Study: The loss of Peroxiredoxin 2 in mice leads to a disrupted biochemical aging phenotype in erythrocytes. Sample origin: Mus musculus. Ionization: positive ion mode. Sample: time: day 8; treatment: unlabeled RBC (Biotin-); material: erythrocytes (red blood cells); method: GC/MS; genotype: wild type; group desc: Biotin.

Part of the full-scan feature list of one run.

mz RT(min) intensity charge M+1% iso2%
145.1 4.08 4.6e5 - - -
132.1 4.08 3.9e5 - - -
168.2 4.08 3.8e5 - - -
192.2 4.08 3.2e5 - - -
73.0 4.09 2.2e7 1 8 5
147.1 4.09 1.5e7 1 15 9
174.1 4.09 3.7e6 1 15 9
262.2 4.09 3.4e6 1 29 13
151.1 4.09 2.7e6 1 16 9
77.0 4.09 2.6e6 1 8 3
100.0 4.09 1.7e6 1 11 9
266.1 4.09 1.5e6 1 24 16
131.1 4.09 1.2e6 - - -
146.3 4.09 9.7e5 - - -
221.1 4.09 8.3e5 - - -
150.2 4.09 6.8e5 - - -
133.1 4.09 6.5e5 1 14 -
59.1 4.09 6.0e5 1 11 21
158.1 4.09 5.5e5 - - -
71.2 4.09 4.2e5 - - -
261.4 4.09 3.9e5 - - -
135.1 4.09 3.8e5 1 14 -
115.1 4.09 3.5e5 - - -
117.0 4.09 3.3e5 - - -
168.0 4.09 4.9e5 1 19 22
207.1 4.16 1.2e6 - - -
208.1 4.16 3.2e5 - - -
86.1 4.22 8.0e5 1 10 4
207.1 4.32 1.0e6 1 24 19
174.2 4.34 6.4e5 - - -
130.1 4.34 5.0e5 - - -
72.1 4.35 5.2e5 - - -
73.0 4.36 3.7e7 1 8 11
147.1 4.36 2.9e7 1 16 8
117.0 4.36 2.1e7 1 11 4
191.1 4.36 5.4e6 1 22 10
190.2 4.36 4.2e6 - - -
66.1 4.36 3.1e6 - - -
116.2 4.36 2.8e6 - - -
133.1 4.36 2.0e6 1 15 9
145.9 4.36 1.9e6 - - -
59.1 4.36 1.6e6 - - -
131.0 4.36 1.3e6 - - -
88.1 4.36 1.3e6 - - -
219.1 4.36 1.3e6 1 15 8
144.9 4.36 8.4e5 - - -
115.1 4.36 5.6e5 - - -
61.1 4.36 5.4e5 1 11 9
67.0 4.36 5.3e5 1 10 -
52.1 4.36 4.9e5 - - -
71.0 4.36 4.9e5 - - -
101.0 4.36 4.7e5 - - -
87.1 4.36 4.5e5 - - -
103.0 4.36 3.6e5 - - -
129.2 4.36 3.3e5 - - -
58.1 4.37 9.2e5 - - -
55.0 4.37 7.9e5 - - -
189.2 4.37 5.7e5 - - -
102.0 4.37 4.1e5 - - -
57.0 4.37 3.5e5 - - -
65.1 4.37 3.2e5 - - -
221.1 4.43 5.2e5 - - -
73.0 4.47 1.2e7 1 9 6
147.1 4.47 2.4e6 - - -
103.1 4.47 2.2e6 1 14 5
192.1 4.47 1.7e6 1 19 7
77.0 4.47 1.4e6 1 9 5
72.0 4.47 1.1e6 - - -
188.2 4.47 5.6e5 - - -
272.2 4.47 5.4e5 1 25 9
148.1 4.47 5.1e5 - - -
56.1 4.47 4.5e5 - - -
100.1 4.47 4.4e5 - - -
242.1 4.47 3.7e5 1 22 14
147.1 4.61 2.5e6 1 13 9
217.1 4.61 3.1e5 - - -
142.6 4.69 3.9e5 - - -
143.1 4.70 2.5e6 - - -
75.0 4.70 8.9e5 - - -
188.2 4.70 6.2e5 1 18 -
144.1 4.70 5.1e5 - - -
72.1 4.70 3.8e5 - - -
59.1 4.70 3.3e5 - - -
203.3 4.70 3.1e5 - - -
70.0 4.70 4.9e5 - - -
195.7 4.74 4.2e5 - - -
86.1 4.74 2.0e8 1 7 -
85.1 4.74 3.4e7 - - -
198.1 4.74 3.1e7 1 13 4
77.0 4.74 2.9e7 1 12 4
56.1 4.74 1.7e7 - - -
72.0 4.74 1.6e7 - - -
127.1 4.74 6.4e6 1 10 13
120.0 4.74 6.3e6 1 13 5
130.1 4.74 4.6e6 - - -
69.0 4.74 4.5e6 - - -
255.2 4.74 3.1e6 1 18 5
113.0 4.74 2.5e6 1 13 -
99.1 4.74 1.3e6 - - -
270.2 4.74 1.2e6 1 15 6
